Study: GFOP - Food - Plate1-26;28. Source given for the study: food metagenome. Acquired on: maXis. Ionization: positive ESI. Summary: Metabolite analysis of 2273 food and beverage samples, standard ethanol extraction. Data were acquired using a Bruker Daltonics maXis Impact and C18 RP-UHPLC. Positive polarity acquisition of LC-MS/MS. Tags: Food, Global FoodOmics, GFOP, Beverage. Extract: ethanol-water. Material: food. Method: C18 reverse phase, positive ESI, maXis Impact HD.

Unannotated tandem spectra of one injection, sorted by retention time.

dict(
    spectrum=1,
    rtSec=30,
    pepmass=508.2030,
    mz_values=np.array([120.0814,121.0847,131.0489,149.0603,166.0866,167.0891]),
    intensity_values=np.array([88,8,3,10,100,11])
)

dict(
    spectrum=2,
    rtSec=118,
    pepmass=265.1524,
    mz_values=np.array([117.0350,135.0448,145.0293,146.0313,149.0602,177.0557,178.0597]),
    intensity_values=np.array([35,4,68,8,14,100,9])
)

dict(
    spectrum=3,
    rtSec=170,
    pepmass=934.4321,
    mz_values=np.array([199.1094,282.1470,283.1547,300.1568,365.1104,369.1732,387.1905,401.1972,411.1882,429.2018,430.1956,452.2181,470.2234,500.2361,501.2357,548.2576,581.2448,599.2740,600.3046,617.2795,652.2966,653.2957,670.2520,670.3016,671.3018,688.3157,689.3170,746.3591,747.2909,747.3614,769.3746,770.3737,787.3833,788.3848,898.4166,934.4338]),
    intensity_values=np.array([7,14,7,11,7,9,7,13,14,22,8,8,15,32,9,14,6,20,7,13,14,7,7,25,13,34,20,44,7,23,24,10,50,17,7,100])
)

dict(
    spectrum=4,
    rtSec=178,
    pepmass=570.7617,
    mz_values=np.array([84.0455,102.0569,110.0740,181.1002,199.1052,209.0918,211.1181,215.1376,217.0841,217.1192,218.1225,223.1576,230.1118,239.1141,245.0731,251.1487,310.1378,352.1927,362.1794,380.1985,437.1790,438.1751,455.1898,465.1709,481.2460,483.1780,484.1874,568.2751]),
    intensity_values=np.array([7,4,19,4,4,5,5,6,11,100,16,4,9,7,6,4,5,4,4,6,7,4,18,7,4,32,12,10])
)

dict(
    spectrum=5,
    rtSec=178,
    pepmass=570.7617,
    mz_values=np.array([70.0663,110.0722,135.0013,167.0938,181.0993,199.1092,211.1251,215.1417,217.1184,218.1208,223.1557,230.1143,239.1190,243.1334,245.0759,251.1541,310.1424,349.1677,362.1860,398.6829,439.1578,454.7024,455.1931,465.1710,483.1861,484.1818,568.2752]),
    intensity_values=np.array([12,40,4,5,6,9,8,6,100,20,5,10,7,11,13,5,5,5,5,7,5,4,17,13,44,9,7])
)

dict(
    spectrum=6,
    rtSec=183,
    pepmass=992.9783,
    mz_values=np.array([126.0546,138.0553,144.0654,168.0642,186.0777,204.0877,205.0907,222.0976,329.1388,613.3262,679.3411,780.8906,781.3755,974.9825]),
    intensity_values=np.array([18,36,10,15,32,100,8,26,9,5,11,8,8,8])
)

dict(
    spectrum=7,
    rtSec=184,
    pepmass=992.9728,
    mz_values=np.array([126.0542,138.0557,144.0649,168.0657,186.0771,204.0865,205.0899,222.0976,329.1384,489.2731,631.3441,781.3969,974.9665,976.4787,983.9695,984.4850]),
    intensity_values=np.array([16,38,10,22,36,100,8,17,4,5,4,3,5,4,4,4])
)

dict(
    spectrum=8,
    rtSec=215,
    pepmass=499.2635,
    mz_values=np.array([86.0974,126.0550,133.0618,151.0058,161.0610,169.0187,179.0021,185.0934,185.1664,187.0286,188.0321,193.0829,195.1136,197.0130,199.1088,205.0397,206.0469,213.1614,215.0229,227.1025,229.1237,243.1354,246.1456,281.0683,296.1298,296.1609,299.0797,309.0665,324.1557,325.1597,342.2044,409.2458,411.1873,419.1679,429.2338,437.2357]),
    intensity_values=np.array([21,6,48,18,17,40,6,10,37,72,6,7,15,8,6,100,9,16,11,23,7,7,8,25,7,11,54,16,47,8,6,7,10,9,11,12])
)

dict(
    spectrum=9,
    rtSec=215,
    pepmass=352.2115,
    mz_values=np.array([95.0504,113.0629,141.0269,150.9839,151.0065,169.0180,170.0204,179.0037,187.0280,188.0326,191.0212,197.0121,205.0390,206.0440,215.0236,217.1601,223.0499,281.0733,299.0812]),
    intensity_values=np.array([7,4,5,4,35,51,10,5,88,9,5,8,100,4,8,8,6,5,15])
)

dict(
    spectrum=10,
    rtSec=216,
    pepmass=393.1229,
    mz_values=np.array([72.0834,136.0759,137.0782,169.0182,187.0281,205.0386,235.1442,236.1449]),
    intensity_values=np.array([3,100,14,6,10,12,15,4])
)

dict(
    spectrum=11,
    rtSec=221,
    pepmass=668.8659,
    mz_values=np.array([86.0975,101.0726,129.1037,133.0619,136.0757,137.0788,169.1332,197.1286,199.1817,229.1211,239.1139,239.1496,240.0957,240.1366,246.1423,247.1479,257.1259,257.1612,268.1678,269.1682,299.1409,300.1415,327.1349,368.1970,381.2488,396.2617,455.1923,472.2135,475.7579,509.3421,546.3008,546.7953,583.2495,622.0294,623.0279,637.4092]),
    intensity_values=np.array([28,11,8,52,100,14,8,9,11,9,7,10,8,11,31,7,17,8,32,7,53,11,20,8,21,13,11,8,8,16,17,14,10,84,9,7])
)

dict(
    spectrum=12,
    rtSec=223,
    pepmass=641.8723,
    mz_values=np.array([70.0672,130.0499,147.0768,173.1300,201.1235,216.0995,216.1362,227.1010,244.1298,245.1340,503.2468,631.3348]),
    intensity_values=np.array([3,3,19,16,9,6,4,4,100,11,3,3])
)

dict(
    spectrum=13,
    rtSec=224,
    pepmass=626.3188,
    mz_values=np.array([86.0987,129.1049,136.0758,215.1385,239.1545,240.1347,478.9884,541.0096,559.0232,622.0212,623.0297,623.2337,624.0323]),
    intensity_values=np.array([4,6,17,7,3,4,4,9,5,5,100,3,27])
)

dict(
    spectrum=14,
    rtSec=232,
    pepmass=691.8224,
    mz_values=np.array([86.0977,129.1011,136.0774,137.0797,182.0820,203.0527,227.1141,228.1152,244.1359,250.1215,330.1473,345.1457,407.2063,463.2246,469.2203,513.2051,519.7598,578.7734,591.2936,592.2976,601.2908,601.7806,649.2780]),
    intensity_values=np.array([4,5,100,7,17,16,14,5,11,17,4,26,10,4,6,8,5,4,4,4,5,7,6])
)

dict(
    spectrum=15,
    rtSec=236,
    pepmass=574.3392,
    mz_values=np.array([70.0672,84.0802,86.0982,129.1025,136.0782,155.1204,175.0731,183.1477,197.1676,200.1407,203.0670,217.1330,226.1165,229.1549,230.1578,244.1292,249.1598,293.1656,313.1525,331.1606,377.2572,389.7260,402.2003,426.2347,444.2444,445.2495,446.7688,476.2894,477.2884,515.2786,516.2885,574.3396]),
    intensity_values=np.array([9,4,8,45,14,4,10,10,5,7,7,4,7,100,17,13,5,5,7,11,4,8,7,7,19,6,5,6,4,13,4,12])
)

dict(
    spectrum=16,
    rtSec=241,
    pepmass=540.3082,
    mz_values=np.array([86.0982,141.1032,155.1168,169.1339,183.1141,183.1503,195.1122,200.1399,201.1428,211.1443,215.1399,216.1400,228.1390,230.1127,241.1478,268.1634,308.1985,316.1892,386.9996,391.2349,409.2480,440.2540,509.3109,523.2820,537.3025]),
    intensity_values=np.array([14,11,18,7,12,8,12,84,9,8,100,14,7,9,5,6,19,7,5,12,9,6,5,7,12])
)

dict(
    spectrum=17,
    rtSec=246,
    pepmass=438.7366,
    mz_values=np.array([70.0669,84.0825,104.0534,118.0684,129.1021,130.0662,132.0811,139.1206,144.0822,146.0598,147.0639,159.0931,167.1198,175.1145,181.1352,183.1507,185.0924,186.1225,188.0711,189.0731,205.1001,211.1420,212.1384,215.1175,230.1506,233.0966,251.1468,287.1741,313.1893,316.1350,318.1807,331.2029,374.2391,386.2374]),
    intensity_values=np.array([8,14,3,3,5,5,5,4,11,27,4,27,4,3,9,13,3,6,100,13,19,3,5,5,4,4,5,4,4,4,4,8,5,7])
)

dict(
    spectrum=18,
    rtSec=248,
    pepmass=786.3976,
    mz_values=np.array([120.0807,129.1031,132.0775,136.0748,187.1080,200.1390,209.0568,215.1150,226.0831,233.1292,235.1436,243.1092,244.1242,245.1290,261.1227,262.1259,315.2041,345.1562,362.1817,363.2031,373.1526,390.1778,391.1792,424.1873,425.1904,495.2237,496.2246,503.2602,504.2648,521.2430,623.3176,624.3264,684.3030,755.3366,756.3375,786.3933]),
    intensity_values=np.array([6,11,24,6,19,5,6,6,20,16,5,100,13,6,25,5,9,6,4,4,13,66,17,20,5,15,5,17,5,5,14,5,4,8,4,4])
)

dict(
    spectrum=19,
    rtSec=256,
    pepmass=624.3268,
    mz_values=np.array([477.9878,540.0051,558.0140,622.0281]),
    intensity_values=np.array([4,10,4,100])
)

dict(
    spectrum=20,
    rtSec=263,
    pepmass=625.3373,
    mz_values=np.array([120.0815,129.1026,279.1699,299.2079,477.9899,540.0062,558.0173,593.8005,622.0286,623.0312]),
    intensity_values=np.array([12,3,4,4,5,12,5,4,100,27])
)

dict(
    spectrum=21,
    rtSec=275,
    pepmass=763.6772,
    mz_values=np.array([86.0975,101.0729,105.0673,120.0809,129.1021,132.1008,169.1375,181.0604,188.1042,198.1235,216.0978,216.1378,217.1362,226.1209,233.1286,233.1677,245.1871,303.1320,337.1893,354.2136,425.2585,431.2226,524.3228,530.2990,623.3710,632.3722,632.8799,643.3776,644.3713,667.9152,681.9075,682.4041,682.9078,750.7399,751.0771,751.4093]),
    intensity_values=np.array([20,10,9,100,21,12,8,8,9,10,24,20,9,28,10,11,47,13,15,30,9,13,17,22,10,24,17,32,10,10,31,25,10,15,21,26])
)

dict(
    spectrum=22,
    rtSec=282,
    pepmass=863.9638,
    mz_values=np.array([147.0777,159.1146,201.1249,212.1008,227.1037,244.1298,245.1318,299.1354,300.1943,301.1938,337.2225,365.2165,366.2225,399.2106,412.2173,463.2589,609.3423,655.3464,748.4358,758.4294,776.4361]),
    intensity_values=np.array([15,3,10,4,4,100,14,4,11,4,4,4,5,4,4,4,6,5,3,3,4])
)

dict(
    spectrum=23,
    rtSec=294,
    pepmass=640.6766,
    mz_values=np.array([86.0991,129.0673,136.0759,137.0810,147.0453,164.0748,169.1329,181.0976,182.1023,209.0872,230.1159,231.1766,258.1064,264.1324,275.1056,292.1314,421.1749,507.2640,580.3170,595.8228]),
    intensity_values=np.array([6,3,100,7,6,4,4,31,4,3,3,3,7,4,8,16,5,4,3,4])
)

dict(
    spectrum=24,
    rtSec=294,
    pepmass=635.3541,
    mz_values=np.array([70.0684,86.0973,119.0496,136.0760,137.0800,147.0431,169.1325,181.0981,182.0994,183.1504,199.1023,211.1399,230.1161,231.1654,258.0771,264.1338,275.1031,292.1319,293.1355,421.1633,587.3453]),
    intensity_values=np.array([6,5,5,100,8,8,20,45,6,8,5,5,5,4,7,10,11,26,8,7,7])
)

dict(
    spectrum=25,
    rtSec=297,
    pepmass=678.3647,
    mz_values=np.array([86.0984,136.0765,137.0787,199.1065,227.1044,230.1135,231.1718,249.1593,250.1626,258.1084,277.1549,292.1329,326.1750,405.2159,491.2427,521.9379,580.3287,601.3180,601.6469,621.3608,678.3666]),
    intensity_values=np.array([34,100,10,11,27,9,15,53,15,11,20,10,8,9,9,9,9,13,9,10,26])
)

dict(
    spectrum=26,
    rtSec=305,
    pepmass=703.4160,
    mz_values=np.array([70.0677,86.0976,118.0870,136.0771,137.0791,169.1311,181.0972,183.1516,197.1295,199.1812,200.1823,211.1454,227.1755,228.1799,230.1185,231.1698,232.1752,258.1073,275.1039,292.1300,293.1305,310.2145,390.2383,405.2130,407.2713,421.1723,422.1740,441.3032,518.3005,534.2563,619.3467,647.3395,648.3405,654.3660]),
    intensity_values=np.array([23,75,25,100,13,23,38,28,26,81,9,19,80,11,12,63,13,29,9,65,10,9,17,15,15,41,15,12,25,19,10,53,16,9])
)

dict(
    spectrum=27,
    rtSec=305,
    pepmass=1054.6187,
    mz_values=np.array([86.0993,136.0766,181.0982,199.1814,211.1433,227.1755,231.1696,258.1084,292.1307,324.2287,371.1906,390.2375,405.2135,407.2649,421.1707,422.1755,428.2182,441.3082,442.3136,518.2953,534.2578,619.3453,647.3391,648.3425,730.9482,731.4554,843.4566,939.0360,939.5381,940.0462,941.0333,956.5477,957.5406,995.5829,996.0732,1054.6161]),
    intensity_values=np.array([9,25,10,18,15,39,13,23,42,10,9,24,13,14,29,10,9,33,11,32,21,15,77,30,16,8,12,12,16,9,9,13,9,9,10,100])
)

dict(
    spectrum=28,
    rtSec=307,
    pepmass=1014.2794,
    mz_values=np.array([72.0840,84.0443,86.0967,104.0551,120.0804,129.1025,136.0763,147.0798,169.1356,187.1438,195.1123,227.1015,231.1721,244.1295,245.1362,258.1067,296.1629,298.1839,341.1830,342.1824,343.1938,391.1165,392.1223,395.2301,409.2382,410.2080,410.2574,421.1716,441.3047,453.2549,488.2415,526.2713,644.0079,673.3334,736.4083,972.4963]),
    intensity_values=np.array([3,3,5,6,7,4,16,3,4,10,7,6,5,31,8,3,6,3,100,23,5,19,6,6,3,3,3,4,6,3,4,4,5,4,4,3])
)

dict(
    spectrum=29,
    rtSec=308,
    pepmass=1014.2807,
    mz_values=np.array([70.0678,86.0996,101.0717,120.0828,136.0771,159.0939,169.1350,187.1463,197.1285,215.1411,226.1198,227.1022,231.1667,242.1506,244.1297,245.1309,263.1370,278.1519,296.1952,323.1685,326.1684,340.1619,341.1820,342.1831,343.1897,391.1161,391.2253,393.1269,395.2092,488.2481,526.2729,583.3270,615.8685,671.3760,731.4523,976.1844]),
    intensity_values=np.array([4,6,4,12,11,5,8,8,7,7,5,3,4,4,25,6,4,8,6,3,4,8,100,20,4,13,4,3,4,4,5,4,3,4,3,3])
)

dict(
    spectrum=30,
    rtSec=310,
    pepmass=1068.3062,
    mz_values=np.array([86.0982,101.0721,120.0802,136.0768,173.1298,183.1490,187.1461,201.1268,215.1363,244.1285,245.1301,284.1600,302.1418,302.1758,323.1761,341.1826,342.1846,343.1862,367.2359,369.2480,395.2294,397.2428,488.2552,498.2699,526.2714,638.3380,646.3519,673.3366,674.3479]),
    intensity_values=np.array([4,6,8,4,15,4,4,9,5,28,8,4,3,7,5,100,19,3,4,3,5,7,3,4,6,4,3,6,3])
)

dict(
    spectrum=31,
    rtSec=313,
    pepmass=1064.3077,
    mz_values=np.array([120.0804,136.0769,147.0753,173.1288,197.1238,201.1231,244.1299,245.1245,284.1604,296.1557,302.1717,341.1819,342.1836,367.2331,395.2271,397.2455,488.2547,491.2513,526.2659,583.3240]),
    intensity_values=np.array([5,3,3,8,3,9,30,6,4,4,5,100,17,3,6,3,5,3,4,3])
)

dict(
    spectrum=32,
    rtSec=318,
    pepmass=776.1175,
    mz_values=np.array([70.0670,86.0977,118.0852,120.0804,136.0766,169.1352,181.0982,183.1517,191.1182,197.1297,199.1797,211.1455,219.1138,220.1136,227.1776,231.1706,232.1694,258.1089,261.1617,277.1528,292.1294,332.1968,333.2011,367.2352,404.7227,405.2144,421.1750,441.3050,445.2797,446.2828,580.3506,608.3419,615.8742,647.3362,711.3994,736.4142]),
    intensity_values=np.array([8,43,7,18,27,17,9,14,40,9,11,15,91,12,8,61,9,11,6,6,19,100,23,9,6,10,13,14,47,10,6,16,7,8,16,6])
)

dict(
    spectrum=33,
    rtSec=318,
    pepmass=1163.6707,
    mz_values=np.array([120.0830,136.0778,211.1446,219.1129,231.1707,244.1299,258.1102,292.1312,332.1974,333.2023,405.2108,417.2898,421.1737,441.3065,442.3112,445.2812,446.2833,495.2637,580.3471,608.3444,609.3511,736.4009,737.3931,837.4507,865.4476,866.4453,867.4421,898.5481,1048.0846,1048.5874,1049.1000,1094.6688,1105.1367,1151.6940,1152.6985,1163.6700]),
    intensity_values=np.array([8,13,12,40,7,7,9,9,100,18,11,11,14,43,10,45,14,7,11,27,10,19,9,6,39,29,6,6,10,7,8,6,7,24,9,69])
)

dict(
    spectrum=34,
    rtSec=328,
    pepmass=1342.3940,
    mz_values=np.array([197.1323,227.1018,249.1258,296.1964,298.1773,300.1935,308.2002,326.1719,340.1606,342.1805,409.2468,455.2658,463.2595,475.2230,476.2263,537.3058,555.3317,583.3212,584.3312,603.2844,638.3487,639.3546,707.3824,731.4588,834.4764,933.5323,968.0219,968.5281,1032.6129,1033.6115,1034.6068,1057.5422,1058.5444,1059.5453,1071.5813,1151.6899]),
    intensity_values=np.array([6,25,6,6,7,14,7,25,7,9,9,15,9,100,20,7,8,60,17,6,25,7,13,8,6,8,7,8,25,8,8,40,27,10,11,7])
)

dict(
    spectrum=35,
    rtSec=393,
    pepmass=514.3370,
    mz_values=np.array([136.0627,137.0652,514.3360]),
    intensity_values=np.array([100,7,41])
)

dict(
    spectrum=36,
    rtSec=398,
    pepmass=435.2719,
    mz_values=np.array([295.1552,333.2403,335.1812,351.1830,357.2425,358.2448,375.2497,433.2668,435.2720]),
    intensity_values=np.array([5,12,2,2,4,2,6,3,100])
)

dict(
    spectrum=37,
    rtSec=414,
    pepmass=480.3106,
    mz_values=np.array([308.2951,309.2969,421.2963,422.2869]),
    intensity_values=np.array([100,32,9,3])
)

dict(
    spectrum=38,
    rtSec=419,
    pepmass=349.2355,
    mz_values=np.array([98.9764,116.9866,153.0048,171.1029,305.1768,306.1818,323.1895,325.1714,349.2343]),
    intensity_values=np.array([10,3,2,2,2,2,2,2,100])
)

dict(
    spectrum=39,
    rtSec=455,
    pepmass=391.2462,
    mz_values=np.array([125.0244,331.2235,332.2255,391.2448]),
    intensity_values=np.array([2,16,2,100])
)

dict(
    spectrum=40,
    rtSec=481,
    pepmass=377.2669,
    mz_values=np.array([98.9773,116.9865,335.1897,344.3040,362.3052,377.2650]),
    intensity_values=np.array([10,4,4,4,25,100])
)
